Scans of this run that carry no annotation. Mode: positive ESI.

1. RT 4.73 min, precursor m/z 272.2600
MZ	intensity %
87.0397	16
100.0736	18
106.0904	13
138.9025	11
175.1054	16
184.0840	15
185.0594	13
212.2404	21
239.2057	19
254.2475	81
255.2015	15
255.2489	50
272.2608	100

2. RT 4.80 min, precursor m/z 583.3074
MZ	intensity %
134.0415	7
207.0473	5
209.1425	5
211.0079	5
235.0626	5
278.0869	5
395.2053	9
409.2215	6
413.9672	9
415.2353	5
452.0486	9
481.2656	5
523.1743	7
558.0133	9
580.3123	8
581.3600	5
581.4548	6
583.3085	100

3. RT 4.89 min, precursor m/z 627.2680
MZ	intensity %
89.0571	12
168.9761	10
184.9717	10
227.9260	9
231.0494	16
243.9329	9
270.9444	10
284.0594	11
401.1448	19
415.9859	11
425.7250	10
439.1618	12
495.0208	11
623.0406	17
624.0359	100
624.3530	17
625.0334	21
627.2637	43

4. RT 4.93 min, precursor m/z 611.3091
MZ	intensity %
80.0521	13
165.1033	8
201.1807	7
245.0350	9
250.9848	8
257.0482	10
264.2560	9
338.2012	9
349.1919	8
379.1683	8
410.7373	12
423.2032	17
541.0214	8
567.0507	8
608.9988	12
609.0383	12
609.3204	8
611.3067	100

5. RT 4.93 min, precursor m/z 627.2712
MZ	intensity %
145.0087	7
167.9770	11
212.9098	7
213.1133	7
227.1322	12
289.9509	10
393.9671	7
440.1520	7
459.9400	7
541.9976	9
587.9800	8
623.0228	9
623.8636	8
623.9533	8
624.0337	100
624.3046	22
625.0245	31
625.3060	9

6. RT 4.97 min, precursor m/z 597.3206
MZ	intensity %
89.0627	7
123.0776	5
167.0388	6
319.1928	6
341.1659	7
387.2343	11
409.2296	12
413.2066	6
437.2094	7
503.0830	7
524.2908	7
541.3772	8
563.1598	6
594.0189	5
595.1147	6
595.3379	15
595.4650	6
597.3246	100

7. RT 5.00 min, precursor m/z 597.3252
MZ	intensity %
125.0997	7
177.1100	5
190.0304	5
215.0533	5
227.1324	5
334.9915	6
337.1762	6
403.0409	6
409.2067	5
410.2250	7
437.2056	9
437.2546	7
553.7994	5
565.5873	6
583.3058	5
595.3381	17
595.7175	5
597.3286	100

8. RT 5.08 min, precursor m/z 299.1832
MZ	intensity %
85.0255	4
160.1205	5
168.1104	7
189.1116	4
225.0865	5
240.1157	5
253.1961	5
261.2274	4
263.0286	4
279.2217	12
280.1786	9
293.1282	4
297.2240	4
299.1823	100

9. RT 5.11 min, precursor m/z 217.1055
MZ	intensity %
100.9877	12
111.1159	8
134.0486	10
136.9152	8
139.0427	8
151.0295	9
155.0527	7
162.0638	7
165.0085	9
166.0902	6
177.0910	14
181.0159	10
196.1299	9
203.1161	8
204.1220	11
217.1046	100

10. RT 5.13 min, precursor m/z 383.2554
MZ	intensity %
85.1012	10
136.0054	9
155.0550	12
163.0578	14
232.9960	14
327.2332	10
333.2046	9
333.9506	9
352.0381	9
353.0142	9
358.1030	9
363.2982	10
365.2592	9
367.2990	10
381.2095	19
381.2496	60
381.6644	9
383.2584	100

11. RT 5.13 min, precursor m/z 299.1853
MZ	intensity %
85.0650	9
94.9794	7
111.0810	6
125.1301	6
135.1142	7
140.1530	7
163.9825	6
201.1521	5
223.9811	9
224.1136	5
239.1950	6
247.7926	9
271.1171	5
280.2032	6
280.2351	6
293.1466	8
299.1813	100

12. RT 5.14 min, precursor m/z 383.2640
MZ	intensity %
114.0514	31
131.0796	30
148.0865	18
151.9790	35
173.1368	31
194.1143	26
201.1637	21
229.9200	20
235.0376	30
240.1197	20
253.0972	20
280.1964	34
302.0441	24
323.2198	20
331.2104	35
345.6997	32
363.2278	27
381.2395	100

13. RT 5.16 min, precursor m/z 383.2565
MZ	intensity %
122.0703	5
135.9858	6
138.0620	7
151.0619	6
194.0047	7
247.9341	5
269.0148	4
272.1558	5
284.2568	5
285.9493	5
290.0467	10
291.1556	5
337.6758	5
339.0222	7
339.1826	5
341.9613	5
381.2438	42
383.2573	100

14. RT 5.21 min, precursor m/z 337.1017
MZ	intensity %
103.0739	7
133.0646	10
133.0863	7
136.0045	9
150.0939	11
156.0358	9
163.0906	9
222.1522	7
225.1277	9
258.2003	9
277.1348	7
285.0449	7
300.0698	7
314.0299	9
317.2039	8
335.1774	9
335.2174	24
337.1043	100

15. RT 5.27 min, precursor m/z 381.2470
MZ	intensity %
99.1145	8
101.0478	6
131.0833	9
139.0062	7
189.0150	6
227.0902	9
239.1955	7
254.1946	7
257.0713	7
271.0244	7
273.0172	7
301.0945	7
315.0611	7
316.9301	6
323.2123	7
327.2332	8
348.0065	12
381.2441	100

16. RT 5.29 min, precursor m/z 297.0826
MZ	intensity %
136.0835	31
180.9573	28
192.9779	23
197.1642	31
209.0204	23
222.1212	24
225.0437	53
225.0864	36
237.0223	28
253.1699	28
264.9953	24
266.9941	44
268.0032	31
279.1436	26
283.0085	38
283.0355	100
284.0319	24
295.2943	23

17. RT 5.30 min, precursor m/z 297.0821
MZ	intensity %
87.0072	54
97.0631	36
134.9965	43
195.1407	41
209.0073	43
223.0387	32
225.0024	29
229.1152	41
238.9746	36
241.9650	32
247.1158	39
256.9500	49
257.2660	48
266.9965	57
267.7482	54
275.0989	38
281.0283	33
283.0249	100

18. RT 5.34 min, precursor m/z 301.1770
MZ	intensity %
85.0995	8
118.0795	6
125.0946	4
133.0975	7
137.0554	6
159.1117	9
194.1049	7
197.1407	6
226.0121	5
239.2442	5
242.1168	6
254.1818	8
254.2023	6
287.0064	8
297.0942	10
299.1678	4
299.2126	10
301.1762	100

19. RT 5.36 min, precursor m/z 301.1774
MZ	intensity %
113.0582	11
206.1497	8
211.0280	8
218.0419	6
218.8840	6
223.1115	10
232.0627	8
253.1859	6
254.2054	9
276.0183	8
282.2888	15
284.2881	15
297.0985	23
299.0629	6
299.1277	10
299.1603	18
299.2132	26
301.1793	100

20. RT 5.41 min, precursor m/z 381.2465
MZ	intensity %
99.9822	5
162.9968	6
197.1272	4
234.9407	8
252.9291	7
269.9928	5
280.0624	7
321.1630	7
322.0995	6
345.1538	5
349.0152	7
351.0154	5
359.0394	4
361.0344	9
369.0243	7
378.2296	7
379.2383	5
381.2422	100

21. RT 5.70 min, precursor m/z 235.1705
MZ	intensity %
87.0425	77
95.0512	46
132.9295	60
180.0907	83
192.1312	60
193.1247	74
200.0974	46
207.0591	69
208.1332	100
209.1925	71
213.9386	63
221.0378	71
232.0249	51

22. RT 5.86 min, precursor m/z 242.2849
MZ	intensity %
113.0967	5
116.9847	6
131.9073	10
159.9678	7
178.0558	8
189.9836	5
191.1174	7
196.9915	5
201.1818	6
207.1825	7
209.0202	6
219.0346	6
221.1542	7
228.9926	5
242.2822	100

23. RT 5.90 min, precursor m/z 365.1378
MZ	intensity %
97.1007	2
99.9910	3
119.0872	2
129.1216	2
155.0064	2
170.1102	2
185.1262	2
201.7969	2
204.0975	3
243.1161	4
256.1318	2
283.2572	2
321.0575	2
327.2022	2
343.1693	2
344.1886	2
363.2095	6
365.1347	100

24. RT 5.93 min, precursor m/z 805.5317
MZ	intensity %
127.0754	7
206.0537	7
225.0451	8
265.1123	8
281.0338	6
322.0671	6
401.0882	7
436.1801	8
437.6950	7
463.2676	7
479.2671	6
498.2418	6
527.3063	7
556.2813	7
587.1266	6
694.5626	8
719.0924	7
805.5300	100

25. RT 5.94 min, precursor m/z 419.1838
MZ	intensity %
143.0112	6
146.9915	6
163.1113	6
203.0385	6
320.1174	7
321.1462	10
326.0409	6
327.1816	8
327.3129	6
356.0853	8
361.1523	7
375.3860	6
376.6658	7
381.3914	7
384.0784	6
400.9757	6
417.2572	9
419.1815	100

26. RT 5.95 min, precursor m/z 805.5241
MZ	intensity %
142.0154	6
169.0990	6
249.1149	7
264.8971	5
317.9555	6
324.8583	7
403.2077	5
408.9827	6
428.2354	6
445.2970	6
455.1308	6
457.1782	6
479.3030	5
504.7286	5
545.3181	6
623.0682	5
635.0257	6
805.5255	100

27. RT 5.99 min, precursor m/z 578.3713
MZ	intensity %
99.1173	8
135.0036	10
202.1598	10
232.1259	11
287.1278	10
308.2340	8
314.2435	10
316.2206	7
323.1420	8
325.2023	8
481.0917	9
483.3698	8
484.7966	9
493.9980	8
549.6608	9
560.3273	10
576.3611	11
578.3627	100

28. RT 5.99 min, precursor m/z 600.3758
MZ	intensity %
99.1198	12
112.9912	12
127.0343	9
133.0877	7
147.1189	9
199.1222	9
243.1389	8
300.9162	8
327.1768	8
339.2300	8
438.0931	8
534.8453	7
539.1972	8
597.3619	7
597.5167	9
597.8856	8
598.4025	12
600.3820	100

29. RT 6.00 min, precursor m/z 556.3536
MZ	intensity %
80.0537	11
102.0594	12
141.0561	8
155.0971	11
170.0243	9
186.1167	11
193.0020	9
199.1234	10
219.1258	10
227.1277	9
270.1308	8
301.1406	9
385.1789	9
521.3468	8
553.3450	12
553.8295	11
554.6706	17
556.3539	100

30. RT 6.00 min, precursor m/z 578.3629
MZ	intensity %
87.0433	10
89.0574	9
133.0834	8
155.0927	9
177.1029	10
183.0533	9
199.1252	9
277.1004	9
294.7117	8
337.2446	9
379.1719	10
392.1320	8
478.5527	10
515.7106	9
533.2134	9
555.2372	11
575.3492	15
578.3658	100

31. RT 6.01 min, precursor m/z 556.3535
MZ	intensity %
80.9488	7
123.0792	6
133.0823	7
177.1176	7
230.1593	5
232.0986	7
283.1705	5
293.2093	7
303.2247	10
360.7428	6
491.1435	7
507.1466	5
531.2440	8
545.8683	5
553.3545	9
553.8812	14
554.4613	6
556.3527	100

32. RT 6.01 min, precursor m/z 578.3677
MZ	intensity %
87.0566	10
97.0958	8
102.0667	9
146.0862	9
155.1057	13
221.1423	19
265.1524	14
288.0970	9
308.9673	12
372.1561	10
386.1806	9
403.0518	11
433.1888	11
441.6569	9
442.7153	9
485.3011	9
575.3472	15
578.3642	100

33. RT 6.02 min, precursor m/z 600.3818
MZ	intensity %
85.0639	7
89.0561	6
126.1224	8
177.1114	8
233.0632	6
248.9945	8
249.2012	6
265.1678	13
273.0341	7
295.1825	6
316.2218	6
336.6846	7
345.0917	6
425.2052	7
442.0426	7
567.5032	6
579.0629	6
600.3793	100

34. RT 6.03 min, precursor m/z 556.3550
MZ	intensity %
85.1029	8
117.0907	7
166.0897	8
167.1104	8
173.0040	7
175.0954	7
210.1205	8
219.0426	8
227.1994	7
293.2116	7
319.2166	7
415.1821	8
472.2698	8
498.0269	8
501.5341	8
553.8483	8
554.3182	8
556.3480	100

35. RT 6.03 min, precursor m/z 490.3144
MZ	intensity %
155.0952	11
213.1877	10
221.1206	9
256.0922	9
272.2196	8
301.1342	17
307.1691	9
328.1043	9
335.8286	9
347.0219	9
353.0724	8
409.0997	8
418.2330	8
428.3126	9
454.1534	8
487.7942	8
488.2867	11
490.3098	100

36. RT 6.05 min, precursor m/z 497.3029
MZ	intensity %
85.0982	12
89.0362	7
157.0961	9
177.1043	12
189.1240	7
227.1988	37
277.0092	8
282.0478	7
282.2778	8
343.3748	9
395.0065	7
433.1946	15
450.2671	9
464.3262	7
472.7733	9
475.2040	7
486.3319	8
497.3016	100

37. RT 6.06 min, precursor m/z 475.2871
MZ	intensity %
89.0625	10
149.0619	6
177.0896	7
199.0865	5
227.2000	23
265.1414	8
279.1902	5
311.1057	6
323.1470	8
391.1520	6
394.2581	5
433.1899	6
454.2821	8
461.1198	6
472.2759	7
472.4042	7
473.3397	14
475.2864	100

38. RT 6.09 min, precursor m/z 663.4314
MZ	intensity %
81.0705	4
126.9894	4
155.1024	4
234.1185	4
247.0988	4
253.0771	4
289.2203	5
309.0738	4
334.1769	4
343.2215	4
451.1890	4
459.2845	4
463.2296	4
463.2702	9
476.3549	4
621.3206	4
644.9791	4
663.4263	100

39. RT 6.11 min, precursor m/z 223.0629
MZ	intensity %
133.0135	28
180.9877	27
190.9965	100
207.0351	38
209.0005	35
209.1421	45

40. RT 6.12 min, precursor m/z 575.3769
MZ	intensity %
163.1121	3
169.1917	3
177.1139	4
227.2003	4
233.0627	4
250.0317	4
284.3109	4
355.0285	3
365.9167	3
375.1915	4
452.7552	4
458.7414	3
541.9833	4
546.2927	3
573.2984	4
573.3342	6
573.3929	5
575.3756	100

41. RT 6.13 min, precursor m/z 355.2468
MZ	intensity %
81.0682	7
82.0634	7
87.0316	9
107.0476	9
114.0705	7
121.0705	9
129.0791	12
148.9947	8
167.1066	6
242.9016	8
257.2319	7
296.1396	8
320.0619	7
331.3062	19
332.3066	8
346.9270	8
353.1631	10
355.2424	100

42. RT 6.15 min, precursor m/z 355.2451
MZ	intensity %
75.0309	8
89.0567	8
119.0867	5
125.0592	8
131.0858	13
145.0963	6
155.1421	7
180.0931	8
183.2059	6
229.1964	6
287.2348	6
301.1217	6
313.2932	9
324.1011	6
331.2806	17
332.3126	7
351.7789	9
355.2460	100

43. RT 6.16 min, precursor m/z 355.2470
MZ	intensity %
93.0350	8
131.0908	13
161.1016	8
187.1191	8
195.0275	10
210.1274	10
254.1371	8
281.0743	8
284.0954	7
303.0629	8
313.9301	8
314.2900	12
315.1136	10
331.3029	11
349.3184	12
353.1507	7
353.2763	9
355.2444	100

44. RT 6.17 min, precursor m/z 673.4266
MZ	intensity %
139.0718	7
142.1206	8
166.0921	6
201.0841	7
212.1339	6
259.1716	9
291.0756	10
414.4173	7
499.5844	8
567.3374	6
641.7510	6
649.3544	6
657.3800	7
663.4500	9
670.4189	11
670.9294	11
671.4492	9
673.4268	100

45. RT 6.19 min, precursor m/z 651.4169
MZ	intensity %
113.1305	7
121.0222	5
133.0827	7
150.9953	6
177.1121	8
201.1156	5
225.0252	6
265.1662	6
352.1866	6
359.3239	7
398.1595	7
554.5648	5
640.3995	9
648.3980	13
648.9183	10
649.4443	22
649.8920	6
651.4124	100

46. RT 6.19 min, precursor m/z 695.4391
MZ	intensity %
171.0649	5
199.0283	5
221.1348	6
348.0396	5
353.2211	5
399.2411	5
465.3346	6
483.9640	6
593.8834	7
622.0772	6
651.4534	5
659.9555	5
692.9247	8
692.9600	12
693.4261	8
693.4796	12
693.6597	5
695.4416	100

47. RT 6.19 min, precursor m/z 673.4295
MZ	intensity %
133.0864	5
177.1170	9
199.1348	5
265.1676	6
311.1395	4
327.1243	5
365.2288	5
386.9672	5
451.3344	6
483.2740	5
497.3493	5
604.1856	6
657.3579	5
670.4224	6
670.6109	6
670.9589	8
671.4588	7
673.4222	100

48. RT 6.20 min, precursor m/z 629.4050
MZ	intensity %
89.0611	5
113.1302	6
155.1006	11
163.1071	6
177.1079	6
221.1311	5
234.1474	6
244.1635	8
309.1901	6
389.2790	6
419.2401	7
439.2718	6
536.6908	6
563.9832	6
572.9390	6
626.8849	10
627.3873	7
629.4014	100

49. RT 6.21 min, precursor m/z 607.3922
MZ	intensity %
89.0590	14
131.0735	4
177.1115	6
178.1152	4
199.1245	8
221.1377	6
233.0737	4
251.0874	5
281.2345	4
377.2345	7
406.7610	4
472.2887	4
483.4081	4
521.9433	4
603.8859	4
604.3787	15
605.4200	19
607.3870	100

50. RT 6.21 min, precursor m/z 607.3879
MZ	intensity %
80.0554	3
99.1177	4
133.0864	3
146.1140	3
166.0902	3
177.1076	5
211.1187	3
221.1341	6
276.1535	3
296.2545	3
516.8229	3
551.1681	3
555.7563	3
561.3778	3
604.3730	4
604.9301	3
605.4167	11
607.3865	100

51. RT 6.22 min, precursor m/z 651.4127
MZ	intensity %
87.0418	4
133.0811	5
135.0037	4
177.1109	11
184.0750	5
199.1296	7
235.1734	4
267.0314	5
479.7278	4
536.1929	4
560.3526	5
580.3488	5
637.3866	5
648.1337	4
648.3951	10
648.9395	4
649.4535	11
651.4105	100

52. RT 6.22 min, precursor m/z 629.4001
MZ	intensity %
89.0579	10
133.0853	6
164.1031	5
166.0879	4
169.0852	4
221.1475	5
243.1496	5
277.1017	5
277.1256	4
356.2747	5
367.2588	4
368.0829	5
527.7947	6
626.3132	4
626.3961	7
626.9095	6
627.3954	6
629.3986	100

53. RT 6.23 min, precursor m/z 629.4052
MZ	intensity %
117.0620	5
133.0823	6
168.1073	5
199.1239	5
243.1520	10
281.1051	6
328.1524	5
335.1563	5
346.2608	5
362.7407	5
371.2262	5
372.2638	4
453.3302	4
618.4067	5
626.0549	5
626.9137	6
627.4117	5
629.3990	100

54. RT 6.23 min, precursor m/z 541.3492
MZ	intensity %
85.0992	4
89.0591	5
144.0807	5
177.1098	7
179.1126	4
188.1169	5
199.1506	3
232.1353	3
250.8011	4
287.1765	4
450.7729	4
451.1713	4
485.3455	3
486.1826	3
523.3648	3
538.3371	5
538.8768	3
541.3460	100

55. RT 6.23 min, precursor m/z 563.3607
MZ	intensity %
87.0461	3
133.0851	18
166.0873	3
177.1083	13
199.1221	8
221.1377	4
271.2513	3
288.1845	4
325.1310	3
542.6602	7
550.3162	3
560.0287	3
560.3489	12
560.8537	3
560.9261	4
561.3290	6
561.4000	7
563.3608	100

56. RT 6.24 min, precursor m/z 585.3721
MZ	intensity %
89.0571	4
133.0866	5
155.0984	8
177.1128	4
199.1012	3
199.1246	3
221.1414	5
224.0264	3
232.1324	4
235.8134	5
271.2557	5
345.2466	3
455.1598	5
537.0654	3
574.9034	3
577.4047	3
582.8945	7
585.3735	100

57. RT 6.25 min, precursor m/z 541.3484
MZ	intensity %
89.0590	4
90.0610	3
116.0025	3
131.0804	4
133.0845	6
139.0179	3
144.0754	3
173.9926	3
199.1193	3
210.1133	3
250.9954	4
271.1568	4
359.2274	3
507.1725	3
524.4113	3
538.8262	4
539.3596	9
541.3425	100

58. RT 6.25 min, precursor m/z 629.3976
MZ	intensity %
89.0571	12
99.1172	4
133.0890	4
144.0743	3
164.1036	3
176.1139	3
177.1122	8
220.1726	3
267.9172	4
368.1225	3
401.8914	3
402.0981	3
509.4261	3
626.3863	3
626.9244	8
627.4263	7
627.6246	3
629.3962	100

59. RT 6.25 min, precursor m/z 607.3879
MZ	intensity %
89.0604	5
133.0854	9
144.0790	3
147.1058	3
155.0952	7
184.0605	3
199.1378	3
205.0386	3
221.1399	8
243.1487	4
387.7903	3
492.2596	3
503.2807	4
596.9172	3
604.3741	6
604.9019	10
605.4185	12
607.3846	100

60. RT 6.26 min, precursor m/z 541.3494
MZ	intensity %
85.1024	5
89.0603	7
117.0888	4
131.0713	3
155.0926	2
166.0893	2
177.1095	6
185.0520	2
186.1172	2
199.1231	5
249.0805	2
369.6567	2
453.2246	3
520.3019	3
530.8638	3
538.3455	7
539.3239	4
541.3476	100

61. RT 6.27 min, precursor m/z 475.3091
MZ	intensity %
89.0598	6
111.0733	7
133.0845	18
139.0351	7
155.0988	9
173.1259	6
177.1114	11
189.0437	7
253.1233	7
318.0953	7
355.2900	9
361.2219	7
437.2337	6
472.3015	34
473.3099	11
473.3370	22
473.4165	6
475.3051	100

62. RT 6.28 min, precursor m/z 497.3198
MZ	intensity %
89.0584	18
113.0740	5
133.0870	21
146.0970	5
169.0269	5
221.1367	10
222.1431	6
227.1071	6
243.1326	5
278.1072	5
282.2811	10
350.2586	5
394.1005	6
453.2108	6
462.0044	5
475.8083	8
494.3144	11
497.3207	100

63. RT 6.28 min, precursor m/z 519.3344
MZ	intensity %
85.0993	3
88.9711	3
89.0580	3
177.1171	4
199.1264	4
221.1357	3
279.2038	2
289.2076	2
350.9572	2
353.1921	2
359.1268	3
365.3085	3
442.9168	2
508.3425	3
516.3155	8
516.8373	7
517.3387	3
519.3317	100

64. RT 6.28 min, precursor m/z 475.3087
MZ	intensity %
89.0599	15
99.1095	3
110.9632	4
131.0752	4
133.0869	5
190.1182	3
199.1287	4
232.1259	4
260.0700	4
299.0927	4
355.1937	4
363.2203	4
403.2357	5
450.7821	4
464.3222	4
472.2916	8
473.3628	9
475.3079	100

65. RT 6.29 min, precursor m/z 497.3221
MZ	intensity %
89.0610	7
100.0433	5
113.1301	8
133.0875	19
143.0130	5
164.0992	5
177.1115	6
184.0760	8
221.1286	4
243.1420	5
245.0708	4
391.2135	5
393.1982	6
395.2356	4
455.3450	6
486.8284	5
494.3105	11
497.3206	100

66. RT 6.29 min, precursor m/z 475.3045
MZ	intensity %
89.0557	5
133.0851	13
142.0916	6
155.0985	5
251.0778	5
261.1259	7
289.1609	6
365.2083	6
373.2160	8
395.9617	8
431.0980	6
444.7042	6
461.0672	5
464.3396	8
472.3085	7
472.7977	13
473.3522	19
475.3075	100

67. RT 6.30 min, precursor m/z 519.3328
MZ	intensity %
85.1024	6
89.0613	5
102.0662	3
133.0818	6
155.1149	2
177.1092	4
243.1564	5
429.2647	2
460.1091	3
494.4253	3
495.6527	3
498.3487	3
508.3383	6
508.8373	3
516.3336	9
516.8253	9
517.3652	17
519.3314	100

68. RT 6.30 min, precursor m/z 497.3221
MZ	intensity %
87.0448	3
89.0599	12
127.0764	3
133.0851	6
155.1013	6
164.1060	4
177.1127	6
210.1139	3
257.1882	3
267.0271	3
323.1314	3
339.1745	3
466.5606	3
467.4396	3
486.8333	3
494.3101	7
494.8044	5
497.3189	100

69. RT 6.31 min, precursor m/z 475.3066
MZ	intensity %
89.0604	8
99.1186	6
123.0798	5
133.0844	18
154.0182	7
166.0872	10
177.1133	18
188.1086	5
251.0908	5
265.1009	5
399.2444	6
441.5172	5
462.2764	9
472.7916	9
473.2986	11
473.3423	11
473.3804	9
475.3055	100

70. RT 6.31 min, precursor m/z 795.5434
MZ	intensity %
99.1193	2
277.1059	3
281.1465	2
313.1102	4
344.3544	3
384.0010	2
393.1459	2
428.1951	2
431.7838	3
444.1595	2
497.0216	2
501.2818	3
665.0627	2
681.4078	2
748.7373	3
791.3839	2
791.5444	3
795.5453	100

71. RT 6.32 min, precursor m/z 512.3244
MZ	intensity %
89.0597	16
133.0869	8
163.0273	7
166.0914	9
177.1168	12
186.1155	8
245.1425	7
247.0987	15
277.2218	7
293.1404	13
328.2085	7
388.2304	9
430.0461	11
463.7726	8
495.3410	7
509.3373	16
509.8235	8
512.3265	100

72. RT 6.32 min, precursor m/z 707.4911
MZ	intensity %
149.9138	3
151.1051	2
157.0337	4
159.1031	2
171.1004	3
205.1608	4
325.1962	4
354.0595	3
409.2467	2
415.1918	4
503.0152	3
575.2804	3
611.2495	3
651.9471	4
681.9807	3
692.8647	2
705.4791	10
707.4976	100

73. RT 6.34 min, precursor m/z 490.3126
MZ	intensity %
89.0575	9
161.9784	7
163.0908	7
164.1065	8
277.1076	6
332.6909	5
385.0302	6
433.9425	8
435.0815	6
465.2563	8
479.8090	6
479.9997	6
487.2588	6
487.3054	25
487.3592	93
487.8355	8
488.3614	41
490.3149	100

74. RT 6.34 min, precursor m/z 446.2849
MZ	intensity %
80.0583	4
89.0576	4
133.0891	3
161.0937	2
173.1102	2
177.1124	3
188.1543	2
232.1258	2
347.8097	3
352.7137	3
384.2653	2
385.2551	3
419.3475	2
443.3356	13
443.7784	2
444.2840	3
444.3328	11
446.2859	100
